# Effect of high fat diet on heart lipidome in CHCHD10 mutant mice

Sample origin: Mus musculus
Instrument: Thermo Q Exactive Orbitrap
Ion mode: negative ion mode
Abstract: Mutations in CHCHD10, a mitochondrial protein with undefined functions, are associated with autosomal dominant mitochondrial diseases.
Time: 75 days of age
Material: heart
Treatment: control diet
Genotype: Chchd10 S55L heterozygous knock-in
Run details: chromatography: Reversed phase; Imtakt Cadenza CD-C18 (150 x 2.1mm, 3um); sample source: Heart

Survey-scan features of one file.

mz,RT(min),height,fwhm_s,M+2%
827.5199,17.43,2.6e5,15,-
1575.1159,17.43,2.4e5,16,-
737.5834,17.43,1.9e5,8,-
971.5282,17.43,1.7e5,10,-
222.1447,17.43,1.5e5,10,-
794.5664,17.43,1.5e5,15,-
734.5115,17.43,1.5e5,11,-
221.8938,17.45,3.8e5,10,-
858.5265,17.45,1.9e5,13,-
571.4690,17.45,1.7e5,8,-
958.5263,17.45,1.3e5,9,-
699.4981,17.45,6.6e4,11,-
222.0191,17.45,6.4e4,8,-
554.4788,17.47,3.7e5,9,-
1594.1403,17.47,2.0e5,8,-
1017.5255,17.47,2.0e5,7,-
800.5446,17.47,1.7e5,13,-
935.5655,17.47,1.2e5,6,-
972.5383,17.49,1.5e5,8,-
844.5529,17.49,1.5e5,13,-
1291.7487,17.49,1.2e5,6,-
776.5509,17.51,5.1e5,7,-
231.9314,17.51,4.1e5,49,-
922.5779,17.51,3.8e5,13,-
878.5535,17.51,3.2e5,11,-
1275.7962,17.51,2.7e5,5,-
847.5702,17.51,1.5e5,8,-
738.5437,17.51,7.0e4,6,-
633.8849,17.51,5.3e4,7,-
848.5800,17.53,1.6e5,8,-
473.2822,17.53,1.4e5,5,-
856.5106,17.53,1.1e5,7,-
312.1718,17.53,1.0e5,11,-
904.5679,17.55,2.0e5,6,-
864.5678,17.55,1.0e5,5,-
866.5927,17.57,6.8e5,14,-
1498.0866,17.57,5.8e5,7,51
1480.0387,17.57,4.2e5,8,-
1525.1078,17.57,2.7e5,5,-
844.4641,17.57,2.2e5,5,-
1276.7970,17.57,2.0e5,11,-
1454.0183,17.57,2.0e5,7,-
1452.0035,17.57,1.8e5,5,-
908.5638,17.57,1.6e5,6,-
799.4806,17.57,1.6e5,8,-
901.4416,17.57,1.5e5,6,-
1259.7979,17.59,5.9e5,9,47
1530.0887,17.59,4.0e5,15,-
715.5771,17.59,3.7e5,10,-
761.5321,17.59,3.0e5,7,-
777.5018,17.59,2.8e5,8,-
1472.0726,17.59,2.7e5,7,-
736.5511,17.59,2.6e5,10,-
698.5132,17.59,2.0e5,7,-
1486.0174,17.59,1.9e5,5,-
843.5846,17.59,1.8e5,7,-
812.4866,17.59,1.4e5,5,-
325.1841,17.60,4.7e5,49,-
1484.0083,17.60,2.3e5,6,-
1506.0776,17.60,1.9e5,10,-
1542.0870,17.60,1.5e5,6,-
1553.0605,17.62,2.4e5,10,-
297.1526,17.62,1.6e5,11,-
650.9484,17.62,1.4e5,13,-
294.1787,17.62,8.9e4,47,-
787.5958,17.64,4.1e5,10,-
1516.0112,17.64,2.6e5,5,-
747.0599,17.64,2.2e5,13,-
747.6063,17.64,1.9e5,8,-
236.1050,17.64,1.4e5,7,-
327.2326,17.64,7.9e4,15,-
1249.7779,17.66,4.8e5,13,36
1531.0926,17.66,4.3e5,17,-
830.4766,17.66,2.9e5,10,-
1510.0232,17.66,2.6e5,10,-
933.4471,17.66,2.4e5,9,-
880.5689,17.66,2.4e5,16,-
1504.0678,17.66,2.4e5,8,-
846.4378,17.66,2.3e5,9,-
572.4621,17.66,6.3e4,7,-
1584.0638,17.68,4.9e5,9,72
1512.0366,17.68,4.7e5,13,-
1578.0747,17.68,2.9e5,8,-
745.9757,17.68,2.7e5,10,-
1525.0452,17.68,2.6e5,9,-
1466.9708,17.68,2.3e5,29,-
933.5989,17.68,2.0e5,9,-
1282.0080,17.68,1.9e5,5,-
279.2327,17.68,8.6e4,11,-
221.1542,17.68,7.7e4,24,-
570.4659,17.70,4.0e5,10,-
876.4709,17.70,3.5e5,11,-
1560.0628,17.70,2.4e5,6,-
1552.0610,17.70,2.2e5,8,-
747.0365,17.70,2.1e5,10,-
232.3691,17.70,6.5e4,8,-
598.4886,17.72,6.2e5,11,-
791.5932,17.72,1.2e5,6,-
602.8916,17.72,9.2e4,22,-
311.1686,17.74,4.8e5,48,-
872.5743,17.74,1.5e5,13,-
534.4885,17.74,1.4e5,8,-
633.8844,17.74,1.3e5,8,-
762.5661,17.76,3.7e5,15,-
1542.0293,17.76,2.1e5,5,-
690.0057,17.76,1.8e5,9,-
894.5872,17.76,1.8e5,9,-
1536.0415,17.76,1.8e5,7,-
1555.0834,17.76,1.6e5,8,-
1509.1098,17.76,1.5e5,3,-
858.5264,17.78,3.5e5,15,-
1556.1041,17.78,3.2e5,9,49
763.5689,17.78,3.1e5,5,-
803.5202,17.78,2.5e5,13,-
1538.0541,17.78,2.5e5,10,-
634.8818,17.78,1.8e5,14,-
856.4925,17.78,1.8e5,5,-
473.2823,17.78,1.6e5,5,-
851.5646,17.80,2.9e5,13,-
1540.1122,17.80,2.2e5,5,-
902.4865,17.80,1.5e5,8,-
340.2029,17.80,1.1e5,21,-
1544.1094,17.81,3.1e5,7,-
857.5054,17.81,2.1e5,6,-
1566.1235,17.81,1.2e5,5,-
752.5230,17.83,5.4e5,10,-
824.5451,17.83,3.4e5,14,-
756.5526,17.83,2.6e5,8,-
952.5910,17.83,2.4e5,9,-
848.5821,17.83,2.2e5,7,-
806.5474,17.83,2.1e5,7,-
1519.0900,17.83,1.6e5,6,-
823.5500,17.83,1.4e5,9,-
1566.9668,17.83,1.1e5,6,-
884.5643,17.85,4.1e5,8,-
833.5674,17.85,2.2e5,9,-
249.9778,17.85,1.2e5,6,-
1580.1028,17.87,4.0e5,10,-
723.5166,17.87,2.4e5,7,-
981.5681,17.87,2.2e5,8,-
825.5640,17.89,2.6e5,22,-
1008.5500,17.89,2.1e5,14,-
877.5769,17.89,2.0e5,14,-
1014.5658,17.89,1.4e5,7,-
1559.1212,17.89,1.3e5,14,-
1575.1197,17.91,5.0e5,17,-
864.6128,17.91,4.9e5,10,-
962.5533,17.91,2.8e5,8,-
734.5128,17.91,2.8e5,11,-
845.5668,17.91,2.7e5,14,-
1549.0893,17.91,2.6e5,18,-
779.5633,17.91,2.1e5,7,-
930.5610,17.91,2.1e5,9,-
219.6505,17.93,3.8e5,10,-
879.6673,17.93,3.4e5,7,-
647.4660,17.93,2.3e5,15,-
219.9014,17.93,2.1e5,10,-
221.8941,17.93,1.8e5,9,-
219.7759,17.93,1.2e5,7,-
828.6182,17.93,8.6e4,7,-
798.5443,17.95,3.6e5,9,-
879.2711,17.95,2.0e5,8,-
233.1543,17.95,1.5e5,15,-
222.1447,17.95,6.5e4,10,-
1574.1164,17.97,5.2e5,16,-
1530.0541,17.97,2.7e5,9,-
949.5899,17.97,1.8e5,8,-
1577.1283,17.97,1.1e5,10,-
735.5182,17.97,1.1e5,11,-
1366.9774,17.99,1.9e5,16,-
220.7679,17.99,9.3e4,10,-
1543.1479,18.01,4.0e5,9,57
1476.0841,18.01,2.7e5,7,-
1556.0775,18.01,2.5e5,7,-
1506.0550,18.01,2.2e5,7,-
640.6245,18.01,1.6e5,5,-
1566.0872,18.01,1.4e5,9,-
924.5885,18.03,3.2e5,15,-
809.5133,18.04,2.9e5,9,-
1532.0690,18.04,2.7e5,14,-
1540.0686,18.04,2.4e5,15,44
1502.1013,18.04,1.7e5,6,-
1266.9836,18.04,1.6e5,31,-
827.5200,18.04,1.0e5,9,-
911.5661,18.06,2.0e5,6,-
1209.7807,18.06,1.6e5,7,-
1538.0550,18.06,1.2e5,10,-
602.8917,18.06,8.1e4,8,-
843.5358,18.06,7.7e4,9,-
1514.0524,18.08,5.0e5,8,60
699.4970,18.08,2.8e5,15,-
853.5356,18.08,1.4e5,9,-
379.2683,18.08,1.1e5,14,-
326.1872,18.08,7.6e4,10,-
1557.1083,18.10,5.2e5,6,-
702.5086,18.10,4.0e5,10,-
1433.0722,18.10,2.7e5,6,-
835.5323,18.10,2.7e5,14,-
1464.0409,18.10,2.7e5,8,-
694.9942,18.10,2.5e5,15,-
